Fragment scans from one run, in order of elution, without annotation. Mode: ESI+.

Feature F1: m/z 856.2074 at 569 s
856.2065;1.00
431.0865;0.11
373.0967;0.10
372.1020;0.06
371.1005;0.08
361.0268;0.12
360.0280;0.12
359.0669;0.06
359.0289;0.13
358.0679;0.13
357.0686;0.34
356.0702;0.26
355.0707;0.28
301.0607;0.13
300.0644;0.09
299.0630;0.18
287.0059;0.07
286.0101;0.06
285.0082;0.09
224.0647;0.06
223.0640;0.09
167.0551;0.07

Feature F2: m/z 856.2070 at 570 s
856.2039;1.00
431.0919;0.10
430.0936;0.09
373.0981;0.12
372.1001;0.09
371.1061;0.08
361.0291;0.21
360.0241;0.11
359.0729;0.09
359.0293;0.21
358.0667;0.21
357.0696;0.40
356.0714;0.38
355.0703;0.47
301.0615;0.30
300.0641;0.14
299.0623;0.27
287.0068;0.08
285.0100;0.11
283.0176;0.08
225.0533;0.09
223.0627;0.17

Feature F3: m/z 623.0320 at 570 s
623.0334;0.65
559.0233;0.06
558.0195;0.29
541.0079;0.16
540.0071;1.00
477.9898;0.37
475.9951;0.18
457.9830;0.06
455.9851;0.21
415.9736;0.19
413.9802;0.15
393.9691;0.18
373.9656;0.08
371.9652;0.06
353.9588;0.08
351.9624;0.07
331.9536;0.16
289.9436;0.09
287.9474;0.07
254.9505;0.07
253.9507;0.09
252.9499;0.24

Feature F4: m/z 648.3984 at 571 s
319.0374;0.03
309.0118;0.04
291.0025;0.06
276.9830;0.06
257.9583;0.03
254.9516;0.14
253.9518;0.13
252.9505;1.00
235.9449;0.03
234.9391;0.20

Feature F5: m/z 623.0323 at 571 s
623.0338;0.92
558.0154;0.33
541.0127;0.08
540.0053;1.00
477.9895;0.39
475.9968;0.18
457.9829;0.05
455.9850;0.25
415.9760;0.20
413.9776;0.14
393.9716;0.20
351.9612;0.10
331.9540;0.14
329.9596;0.06
291.9364;0.06
269.9370;0.08
254.9500;0.10
253.9508;0.14
252.9502;0.65
236.9324;0.05
234.9409;0.17
204.9792;0.06

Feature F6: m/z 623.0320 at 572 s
623.0319;0.90
559.0179;0.05
558.0130;0.34
541.0091;0.09
540.0054;1.00
477.9907;0.41
475.9931;0.26
457.9793;0.08
455.9904;0.17
415.9732;0.12
413.9768;0.21
393.9702;0.27
353.9524;0.07
352.9431;0.06
351.9616;0.09
331.9527;0.09
329.9561;0.08
311.9510;0.05
291.9402;0.08
289.9404;0.10
287.9425;0.06
252.9477;0.22

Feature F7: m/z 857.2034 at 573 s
857.2010;1.00
855.2070;0.77
791.4792;0.09
577.5206;0.09
534.9631;0.06
372.1060;0.06
362.0331;0.09
361.0259;0.11
360.0333;0.11
359.0396;0.09
358.0704;0.10
357.0703;0.09
355.0672;0.09
344.9694;0.08
301.0623;0.15
300.0578;0.08
299.0645;0.08
288.0049;0.07
283.0149;0.27
239.0979;0.06
168.0623;0.06
150.0450;0.07

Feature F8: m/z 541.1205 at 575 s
541.1204;1.00
418.0364;0.01
417.0358;0.01
361.0263;0.01
346.9743;0.02
345.9761;0.01
344.9799;0.01
303.0585;0.01
302.0597;0.03
301.0602;0.07
300.0629;0.05
299.0614;0.05
283.0439;0.01
282.0563;0.01
241.0935;0.01
240.0974;0.01
239.0937;0.01
225.0477;0.01
169.0527;0.02
168.0552;0.02
167.0552;0.04
149.0459;0.01

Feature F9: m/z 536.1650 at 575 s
417.0338;0.03
416.0373;0.05
415.0369;0.13
360.0296;0.03
359.0292;0.11
346.9749;0.03
345.9767;0.06
344.9763;0.21
326.9652;0.03
301.0602;0.14
300.0629;0.25
299.0617;1.00
283.0341;0.04
281.0511;0.13
240.0966;0.03
239.0956;0.11
225.0430;0.09
223.0645;0.07
168.0561;0.04
167.0556;0.43
149.0450;0.11
147.0664;0.03

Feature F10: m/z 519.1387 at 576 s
415.0379;0.06
359.0286;0.08
346.9767;0.04
345.9781;0.07
344.9767;0.23
326.9659;0.05
301.0594;0.12
300.0634;0.25
299.0617;1.00
283.0315;0.12
282.0521;0.04
281.0512;0.11
240.0950;0.03
239.0946;0.11
226.0443;0.03
225.0427;0.15
223.0635;0.04
169.0536;0.03
168.0564;0.05
167.0556;0.47
149.0452;0.11
147.0658;0.03

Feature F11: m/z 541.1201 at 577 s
541.1193;1.00
418.0299;0.01
417.0348;0.01
347.9734;0.01
346.9746;0.02
345.9756;0.01
344.9784;0.01
328.9615;0.01
303.0587;0.01
302.0585;0.04
301.0601;0.10
300.0635;0.05
299.0618;0.07
285.0269;0.01
283.0517;0.01
241.0943;0.01
239.0929;0.01
227.0414;0.01
169.0538;0.03
168.0560;0.03
167.0558;0.04
149.0468;0.01

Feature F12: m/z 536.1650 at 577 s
417.0335;0.03
416.0375;0.05
415.0361;0.13
360.0272;0.03
359.0285;0.11
346.9737;0.04
345.9771;0.06
344.9770;0.22
326.9656;0.03
301.0601;0.12
300.0622;0.26
299.0615;1.00
283.0319;0.05
282.0521;0.04
281.0510;0.14
239.0955;0.13
225.0444;0.11
223.0639;0.05
168.0559;0.05
167.0556;0.41
149.0451;0.10
147.0649;0.03

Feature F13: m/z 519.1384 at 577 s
415.0412;0.04
359.0273;0.09
346.9756;0.03
345.9756;0.08
344.9763;0.24
326.9650;0.03
301.0591;0.14
300.0613;0.24
299.0618;1.00
284.0310;0.03
283.0309;0.11
282.0513;0.04
281.0521;0.10
239.0943;0.13
226.0425;0.03
225.0430;0.13
223.0642;0.04
169.0534;0.03
168.0551;0.06
167.0553;0.45
149.0458;0.11
147.0658;0.04

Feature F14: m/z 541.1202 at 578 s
541.1202;1.00
418.0298;0.01
417.0320;0.02
361.0255;0.02
347.9724;0.01
346.9764;0.03
345.9742;0.01
302.0610;0.04
301.0597;0.11
300.0626;0.05
299.0621;0.07
285.0285;0.01
284.0305;0.01
283.0456;0.01
281.0514;0.01
241.0933;0.01
239.0925;0.01
225.0432;0.01
169.0526;0.02
168.0570;0.01
167.0564;0.06
149.0435;0.01

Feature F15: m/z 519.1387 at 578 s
416.0373;0.03
415.0385;0.03
359.0301;0.10
346.9709;0.04
345.9781;0.06
344.9761;0.30
326.9673;0.04
301.0606;0.10
300.0621;0.24
299.0621;1.00
283.0322;0.11
282.0509;0.05
281.0513;0.18
240.0968;0.03
239.0951;0.13
225.0453;0.10
223.0643;0.04
221.0839;0.04
168.0562;0.07
167.0546;0.36
149.0449;0.08
147.0647;0.04

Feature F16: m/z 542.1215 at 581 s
542.1208;1.00
420.0325;0.03
419.0292;0.03
418.0359;0.03
362.0326;0.04
346.9767;0.05
345.9768;0.04
305.0554;0.03
303.0551;0.05
302.0612;0.10
301.0608;0.09
300.0614;0.08
299.0687;0.04
286.0169;0.03
284.0512;0.05
283.0442;0.07
282.0482;0.04
223.0721;0.03
168.0571;0.03
167.0567;0.07
151.0373;0.03
149.0459;0.05

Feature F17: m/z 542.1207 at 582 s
542.1233;1.00
540.5422;0.04
370.9901;0.03
362.0298;0.04
348.9710;0.04
347.9832;0.05
346.9813;0.03
303.0898;0.02
303.0544;0.08
302.0612;0.15
301.0600;0.13
300.0641;0.10
299.0637;0.11
283.0472;0.06
256.2704;0.02
239.0938;0.07
227.0416;0.05
169.0514;0.08
168.0618;0.04
167.0552;0.12
101.0604;0.03

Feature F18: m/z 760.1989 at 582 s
575.5010;0.10
429.0876;0.26
373.0820;0.17
372.1011;0.11
371.0992;0.30
360.0285;0.11
359.0262;0.41
357.0677;0.24
356.0694;0.41
355.0687;1.00
303.0224;0.10
301.0589;0.19
300.0637;0.38
299.0612;0.98
297.0824;0.16
285.0107;0.29
281.0522;0.12
225.0427;0.29
224.0640;0.13
223.0631;0.92
184.0721;0.19
167.0573;0.09

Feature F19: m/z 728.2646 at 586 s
373.0822;0.14
371.1046;0.17
360.0230;0.15
359.0317;0.12
357.0703;0.18
356.0681;0.11
355.0687;0.34
333.2061;0.11
301.0620;0.34
300.0653;0.47
299.0627;0.63
297.0798;0.11
285.0080;0.15
281.0533;0.12
240.0915;0.34
239.0960;1.00
227.0434;0.13
226.0432;0.28
225.0451;0.47
221.0800;0.19
167.0570;0.35
149.0404;0.12

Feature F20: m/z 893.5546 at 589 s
893.5587;0.13
616.2628;0.07
615.2551;0.18
614.2532;0.03
583.2349;0.03
541.2466;0.07
540.2450;0.37
539.2413;1.00

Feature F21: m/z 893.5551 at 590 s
893.5549;0.14
616.2599;0.06
615.2570;0.15
614.2471;0.04
583.2353;0.02
541.2482;0.06
540.2452;0.34
539.2415;1.00

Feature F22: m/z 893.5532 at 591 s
893.5551;0.13
616.2599;0.06
615.2554;0.18
614.2508;0.03
583.2295;0.04
541.2496;0.06
540.2449;0.35
539.2408;1.00

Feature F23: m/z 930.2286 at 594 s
930.2253;1.00
431.0899;0.26
430.0883;0.16
429.0896;0.12
374.0907;0.12
373.0974;0.27
372.1025;0.23
371.1010;0.28
361.0266;0.30
360.0299;0.24
359.0275;0.35
358.0678;0.19
357.0678;0.65
356.0701;0.56
355.0698;0.67
301.0602;0.19
300.0627;0.19
299.0623;0.35
285.0098;0.16
225.0460;0.13
223.0637;0.15
167.0561;0.13

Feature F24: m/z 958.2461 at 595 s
803.1233;0.32
802.1292;0.27
714.0619;0.34
628.9969;0.26
610.9887;0.60
609.9880;0.49
608.9879;0.56
596.9357;0.33
595.9366;0.28
594.9375;0.27
430.0880;0.34
359.0301;0.38
357.0689;0.26
356.0721;0.40
355.0709;0.60
301.0601;0.26
300.0689;0.29
299.0597;0.66
240.0961;0.27
239.0938;0.44
181.0680;0.31
167.0559;1.00

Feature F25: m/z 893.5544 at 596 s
893.5533;0.13
616.2563;0.05
615.2567;0.15
614.2499;0.03
583.2273;0.03
541.2473;0.07
540.2451;0.37
539.2413;1.00
361.0276;0.02
360.0284;0.03
359.0298;0.05
357.0715;0.03
356.0707;0.02
355.0699;0.04
299.0620;0.03
239.0955;0.05
225.0427;0.04
167.0568;0.03

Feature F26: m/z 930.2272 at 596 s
930.2267;1.00
431.0863;0.26
430.0916;0.17
429.0900;0.17
373.0978;0.32
372.1007;0.25
371.1002;0.25
361.0246;0.30
360.0280;0.18
359.0633;0.15
359.0284;0.40
358.0677;0.29
357.0697;0.67
356.0696;0.50
355.0703;0.68
301.0623;0.24
300.0625;0.22
299.0633;0.33
287.0076;0.14
285.0094;0.15
225.0442;0.16
223.0633;0.16

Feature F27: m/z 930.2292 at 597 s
930.2251;0.78
430.0878;0.19
429.0883;0.26
374.1001;0.23
373.0912;0.18
372.1044;0.14
371.1010;0.22
361.0234;0.41
360.0302;0.26
359.0272;0.41
358.0636;0.27
357.0685;0.82
356.0716;0.49
355.0699;1.00
303.0211;0.14
301.0589;0.39
300.0667;0.30
299.0608;0.40
285.0098;0.43
225.0430;0.19
223.0631;0.37
167.0595;0.21

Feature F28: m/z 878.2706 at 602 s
874.5821;0.42
638.1060;0.17
637.0886;0.37
596.2919;0.39
595.2842;0.29
594.2719;0.30
550.0244;0.23
549.0215;0.53
536.2644;0.18
534.2542;0.17
478.9595;0.22
476.9954;0.19
475.0043;0.31
460.9496;0.28
415.0382;0.23
359.0308;0.27
355.0650;0.24
299.0623;0.58
240.0956;0.33
239.0958;0.89
225.0437;0.39
167.0556;1.00

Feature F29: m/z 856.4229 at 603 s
791.4725;0.38
639.0699;0.31
551.0242;0.31
499.0307;0.43
481.9563;0.31
476.9966;0.33
415.9238;0.42
414.9329;0.43
397.9225;0.31
396.9141;0.36
390.8953;0.67
373.8732;0.40
372.8805;0.87
357.0683;0.32
356.0716;0.29
245.1564;0.30
241.0980;0.42
240.0952;0.33
239.0946;0.59
225.0408;0.30
168.0543;0.41
167.0554;1.00

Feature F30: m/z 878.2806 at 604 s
637.1033;0.15
595.9391;0.12
594.9385;0.19
550.0247;0.25
549.0226;0.36
479.9556;0.15
478.9590;0.35
476.0066;0.15
475.0005;0.22
460.9589;0.14
416.0348;0.14
415.0373;0.37
359.0289;0.16
355.0700;0.16
299.0621;0.34
241.0981;0.18
240.0975;0.12
239.0944;1.00
225.0446;0.20
221.0862;0.18
167.0548;0.78
149.0443;0.13

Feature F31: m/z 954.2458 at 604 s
773.0746;0.21
772.0800;0.27
771.0790;0.30
685.0099;0.22
684.0111;0.33
683.0109;0.50
668.9457;0.21
608.9818;0.36
596.9354;0.31
595.9476;0.24
594.9340;0.40
478.9699;0.24
359.0253;0.20
355.0695;0.37
301.0595;0.20
300.0618;0.28
299.0638;0.63
240.0932;0.21
239.0952;0.93
225.0440;0.59
167.0558;1.00
147.0657;0.22

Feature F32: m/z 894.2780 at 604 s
623.0396;0.08
616.2680;0.07
615.2605;0.08
608.9832;0.06
540.2460;0.31
539.2409;1.00
534.9655;0.18
420.9945;0.06
418.9932;0.18
359.0360;0.11
356.0722;0.08
355.0652;0.07
301.0580;0.06
299.0588;0.10
241.0891;0.06
240.0963;0.16
239.0958;0.48
226.0393;0.06
225.0413;0.10
169.0545;0.08
167.0559;0.33
149.0445;0.11

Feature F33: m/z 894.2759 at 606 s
702.6402;0.04
617.2631;0.05
616.2608;0.13
615.2579;0.18
583.2289;0.04
541.2621;0.04
540.2463;0.43
539.2412;1.00
538.9640;0.05
480.9665;0.04
429.0895;0.07
361.0350;0.07
359.0310;0.05
357.0650;0.04
301.0395;0.04
300.0631;0.04
285.0051;0.06
241.0887;0.04
239.2369;0.04
239.0945;0.10
200.9623;0.04
167.0561;0.08

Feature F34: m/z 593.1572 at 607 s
419.9962;0.09
418.9935;0.31
415.0340;0.09
357.0681;0.16
356.0710;0.26
355.0697;0.98
344.9774;0.12
303.0211;0.27
301.0594;0.12
300.0638;0.26
299.0630;0.75
287.0093;0.12
286.0098;0.28
285.0101;1.00
281.0479;0.10
268.9763;0.07
266.9992;0.19
240.0962;0.22
239.0941;0.99
221.0835;0.09
167.0563;0.44
149.0439;0.12

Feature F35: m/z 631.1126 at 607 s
631.1102;1.00
477.3151;0.04
463.2086;0.04
430.1535;0.04
284.8107;0.04
257.2383;0.04
211.1528;0.04

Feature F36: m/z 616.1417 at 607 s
616.1384;1.00
421.9918;0.20
420.9910;0.23
359.0649;0.33
358.0673;0.55
357.0684;0.65
356.0708;0.40
355.0689;0.23
302.0620;0.22
301.0604;0.45
300.0627;0.25
299.0604;0.26
288.0064;0.14
287.0073;0.36
286.0099;0.22
285.0099;0.19
241.0938;0.36
240.0968;0.32
239.0949;0.36
169.0517;0.17
168.0559;0.17
167.0551;0.37

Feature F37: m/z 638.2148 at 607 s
636.1158;0.15
419.9918;0.16
418.9930;0.38
400.9848;0.21
373.0814;0.30
357.0749;0.14
356.0698;0.62
355.0699;1.00
303.0218;0.13
301.0526;0.13
300.0633;0.18
299.0631;0.88
285.0125;0.56
281.0513;0.37
266.9987;0.11
257.2517;0.12
241.0945;0.16
239.0945;0.74
168.0496;0.12
167.0543;0.64
166.1649;0.11
157.1067;0.12

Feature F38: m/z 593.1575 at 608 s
419.9972;0.09
418.9948;0.28
400.9863;0.08
357.0697;0.14
356.0692;0.29
355.0701;0.84
344.9746;0.10
303.0203;0.28
301.0594;0.12
300.0641;0.17
299.0610;0.83
287.0074;0.18
286.0092;0.24
285.0092;1.00
281.0524;0.11
266.9995;0.21
240.0960;0.14
239.0948;0.77
225.0408;0.14
221.0833;0.12
167.0558;0.47
149.0449;0.14

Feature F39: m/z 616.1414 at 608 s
616.1389;1.00
421.9934;0.23
359.0650;0.29
358.0677;0.61
357.0679;0.83
356.0695;0.39
355.0699;0.24
305.0178;0.17
302.0608;0.23
301.0595;0.51
300.0616;0.30
299.0623;0.26
288.0073;0.22
287.0070;0.43
286.0127;0.25
285.0092;0.31
242.0947;0.17
241.0932;0.48
240.0958;0.33
239.0946;0.39
169.0527;0.19
167.0568;0.34

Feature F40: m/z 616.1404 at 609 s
616.1386;0.83
421.9932;0.26
420.9946;0.21
359.0686;0.41
358.0682;0.82
357.0672;1.00
356.0687;0.45
355.0676;0.30
302.0606;0.29
301.0596;0.50
300.0624;0.40
299.0603;0.38
288.0068;0.25
287.0070;0.56
286.0082;0.27
285.0089;0.36
242.0941;0.22
241.0932;0.55
240.0962;0.47
239.0953;0.59
168.0568;0.20
167.0561;0.48

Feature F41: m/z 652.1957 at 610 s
419.9921;0.13
418.9942;0.13
415.0313;0.14
373.0790;0.07
357.0611;0.12
356.0717;0.19
355.0698;1.00
344.9771;0.08
303.0211;0.36
300.0667;0.10
299.0644;0.43
286.0110;0.12
285.0091;0.56
281.0481;0.12
267.0018;0.16
257.2534;0.23
241.0921;0.14
240.0998;0.10
239.0943;0.59
221.0838;0.11
169.0510;0.09
167.0551;0.29

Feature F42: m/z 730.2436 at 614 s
311.0959;0.05
239.0772;0.11
238.0791;0.18
237.0791;1.00
223.0625;0.03
181.0706;0.03

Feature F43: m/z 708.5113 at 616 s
665.4612;0.05
664.4559;0.22
663.4538;0.46
609.3969;0.10
608.3942;0.33
607.3913;0.85
553.3417;0.07
552.3333;0.32
551.3284;1.00
497.2724;0.05
496.2693;0.29
495.2655;0.94
440.2074;0.05
439.2026;0.17
383.1425;0.05

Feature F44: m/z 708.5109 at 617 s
665.4600;0.03
664.4552;0.18
663.4527;0.36
609.3997;0.06
608.3934;0.25
607.3904;0.69
553.3352;0.06
552.3322;0.30
551.3293;0.92
497.2740;0.04
496.2682;0.28
495.2659;1.00
440.2068;0.04
439.2044;0.21
383.1408;0.03

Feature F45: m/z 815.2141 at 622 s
415.0381;0.21
373.0821;0.10
360.0266;0.12
359.0291;0.37
357.0661;0.19
356.0689;0.23
355.0691;1.00
344.9758;0.14
301.0602;0.08
300.0638;0.23
299.0621;0.87
286.0119;0.09
285.0096;0.28
281.0522;0.10
241.0998;0.09
240.0977;0.10
239.0954;0.78
226.0403;0.08
225.0435;0.31
168.0566;0.09
167.0557;0.57
149.0436;0.14

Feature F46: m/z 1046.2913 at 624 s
845.1080;0.15
771.0737;0.22
685.0079;0.17
684.0057;0.14
683.0062;0.31
669.9547;0.21
668.9500;0.25
594.9319;0.15
549.0256;0.15
534.9717;0.23
478.9601;0.16
475.0040;0.15
418.9925;0.20
359.0312;0.15
355.0683;0.14
299.0612;0.30
241.0895;0.15
240.0994;0.30
239.0937;1.00
225.0432;0.21
221.0858;0.21
167.0562;0.66

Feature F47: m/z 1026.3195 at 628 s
616.1399;0.20
615.1372;0.27
543.1224;0.36
542.1233;0.63
541.1226;0.91
508.0898;0.22
507.0988;0.19
467.1055;0.58
445.1219;0.23
429.0874;0.45
373.0877;0.39
371.1020;0.50
360.0293;0.26
359.0302;0.69
357.0681;0.24
356.0740;0.32
355.0702;1.00
300.0557;0.19
299.0603;0.96
239.0937;0.22
225.0453;0.23
223.0643;0.31

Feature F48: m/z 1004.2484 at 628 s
1004.2445;0.98
447.1166;0.15
432.0892;0.15
431.0876;0.34
430.0892;0.31
429.0888;0.31
373.0977;0.39
372.1021;0.36
371.1013;0.49
361.0266;0.32
360.0301;0.28
359.0287;0.44
358.0695;0.25
357.0677;0.71
356.0702;0.70
355.0697;1.00
301.0613;0.26
300.0643;0.24
299.0618;0.48
239.0957;0.14
223.0644;0.19
167.0556;0.14

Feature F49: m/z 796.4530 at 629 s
576.5139;0.15
575.5070;0.18
440.0542;0.07
439.0563;0.20
421.0476;0.16
399.0079;0.07
398.0117;0.06
397.0112;0.27
380.9978;0.05
380.0006;0.07
378.9997;0.40
356.9638;0.12
355.9637;0.10
354.9634;0.52
337.9517;0.07
336.9535;0.57
330.9275;0.10
314.9104;0.06
312.9219;0.15
296.9036;0.15
295.9096;0.13
294.9067;1.00

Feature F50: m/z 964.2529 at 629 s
431.0877;0.09
430.0893;0.10
429.0886;0.24
416.0401;0.11
415.0348;0.27
361.0276;0.17
360.0289;0.15
359.0284;0.62
357.0639;0.08
356.0685;0.19
355.0699;0.57
301.0609;0.10
300.0626;0.26
299.0622;1.00
295.1087;0.08
285.0090;0.20
281.0499;0.13
240.0945;0.18
239.0958;0.62
225.0438;0.39
168.0583;0.10
167.0568;0.42

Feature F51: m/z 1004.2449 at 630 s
1004.2488;0.75
447.1158;0.16
431.0863;0.32
430.0898;0.34
429.0881;0.34
374.0885;0.18
373.0948;0.34
372.1007;0.26
371.1023;0.46
361.0276;0.37
360.0301;0.31
359.0278;0.47
358.0678;0.26
357.0699;0.84
356.0708;0.70
355.0715;1.00
301.0591;0.27
300.0636;0.28
299.0626;0.51
297.0832;0.16
225.0450;0.16
223.0644;0.27

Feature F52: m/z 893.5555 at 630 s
893.5535;0.23
617.2717;0.03
616.2585;0.12
615.2589;0.35
614.2501;0.03
583.2271;0.03
570.2699;0.02
541.2518;0.05
540.2477;0.30
539.2422;1.00

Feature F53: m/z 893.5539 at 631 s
893.5494;0.25
617.2615;0.03
616.2596;0.14
615.2571;0.32
614.2484;0.03
583.2277;0.05
541.2465;0.06
540.2443;0.37
539.2411;1.00

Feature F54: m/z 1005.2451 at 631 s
1005.2410;1.00
1003.2428;0.86
446.1176;0.10
431.0992;0.21
430.0905;0.18
415.0350;0.15
373.0984;0.17
372.1003;0.18
361.0287;0.25
360.0332;0.19
359.0332;0.16
358.0635;0.34
357.0676;0.34
356.0657;0.23
355.0669;0.21
302.0536;0.10
300.0612;0.17
299.0721;0.16
285.0109;0.18
239.0948;0.11
223.0647;0.20
167.0523;0.14

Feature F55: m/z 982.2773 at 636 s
503.1057;0.20
430.0884;0.15
429.0881;0.31
415.0351;0.28
373.0775;0.13
361.0225;0.13
360.0288;0.25
359.0287;0.69
357.0699;0.15
356.0694;0.19
355.0696;0.72
301.0609;0.17
300.0605;0.36
299.0623;1.00
296.1022;0.13
295.1037;0.14
285.0089;0.12
281.0544;0.15
240.0943;0.25
239.0941;0.90
225.0431;0.38
167.0560;0.35

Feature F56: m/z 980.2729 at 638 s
504.1071;0.12
503.1046;0.25
431.0805;0.14
430.0892;0.25
429.0881;0.46
415.0353;0.20
373.0839;0.10
360.0318;0.20
359.0258;0.53
357.0694;0.13
356.0720;0.23
355.0697;0.59
301.0600;0.15
300.0616;0.26
299.0610;0.92
295.1015;0.13
281.0498;0.12
240.0952;0.11
239.0947;1.00
225.0434;0.43
221.0836;0.16
167.0558;0.28

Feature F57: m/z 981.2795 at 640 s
503.1059;0.22
431.0863;0.14
430.0896;0.23
429.0900;0.40
417.0332;0.10
415.0395;0.28
360.0318;0.20
359.0276;0.50
357.0679;0.17
356.0677;0.27
355.0710;0.59
301.0598;0.14
300.0603;0.19
299.0624;1.00
295.1034;0.13
285.0111;0.09
281.0542;0.13
240.0950;0.13
239.0958;0.85
225.0432;0.47
167.0557;0.23
149.0462;0.11

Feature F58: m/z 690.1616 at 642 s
690.1581;0.87
432.0874;0.32
431.0865;0.35
430.0876;0.20
363.0255;0.26
362.0266;0.47
361.0264;1.00
360.0289;0.53
359.0287;0.42
358.0694;0.26
357.0681;0.46
356.0705;0.20
301.0592;0.22
300.0615;0.18
299.0622;0.18
241.0931;0.30
240.0959;0.33
239.0951;0.52
227.0394;0.26
226.0446;0.25
225.0434;0.43
167.0559;0.39

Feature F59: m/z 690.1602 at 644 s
690.1594;0.88
432.0876;0.31
431.0856;0.33
430.0878;0.14
363.0224;0.20
362.0270;0.58
361.0264;1.00
360.0287;0.48
359.0288;0.40
358.0692;0.25
357.0678;0.41
356.0701;0.19
301.0599;0.16
299.0619;0.18
241.0925;0.34
240.0953;0.30
239.0951;0.44
227.0418;0.25
226.0446;0.17
225.0434;0.33
169.0532;0.15
167.0553;0.35

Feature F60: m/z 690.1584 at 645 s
690.1575;0.91
432.0853;0.29
431.0845;0.38
430.0878;0.16
363.0240;0.26
362.0258;0.61
361.0251;1.00
360.0266;0.50
359.0281;0.45
358.0704;0.24
357.0666;0.36
356.0687;0.27
300.0597;0.20
287.0088;0.16
241.0920;0.32
240.0954;0.30
239.0946;0.43
227.0383;0.19
226.0411;0.16
225.0428;0.38
169.0528;0.18
167.0548;0.36

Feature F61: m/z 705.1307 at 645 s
705.1297;1.00
555.1026;0.07
505.3417;0.05
439.1986;0.07
430.2799;0.06
355.0749;0.06
161.0955;0.06

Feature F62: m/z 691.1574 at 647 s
691.1589;0.41
689.1558;1.00
595.4683;0.13
577.5130;0.13
432.0942;0.14
431.0813;0.19
363.0269;0.43
362.0277;0.32
361.0219;0.76
360.0267;0.24
359.0267;0.20
357.0650;0.27
343.0129;0.15
287.0080;0.18
241.0911;0.41
240.0918;0.15
239.0952;0.30
227.0435;0.18
226.0436;0.15
225.0475;0.22
169.0542;0.18
167.0562;0.20

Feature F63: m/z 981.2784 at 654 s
505.0994;0.11
431.0939;0.11
429.0890;0.37
416.0333;0.12
415.0376;0.25
373.0797;0.10
360.0269;0.23
359.0285;0.53
357.0664;0.15
356.0717;0.28
355.0693;0.77
344.9758;0.10
300.0648;0.15
299.0620;1.00
285.0074;0.14
281.0526;0.11
241.0923;0.13
240.0987;0.20
239.0941;0.87
225.0428;0.38
221.0823;0.14
167.0566;0.55

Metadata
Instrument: maXis
Study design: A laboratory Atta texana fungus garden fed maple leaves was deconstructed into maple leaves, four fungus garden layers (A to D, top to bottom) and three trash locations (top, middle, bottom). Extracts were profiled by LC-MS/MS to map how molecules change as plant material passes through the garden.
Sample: run type: blank; method: C18 reversed phase LC, maXis Q-TOF, ESI positive
Study: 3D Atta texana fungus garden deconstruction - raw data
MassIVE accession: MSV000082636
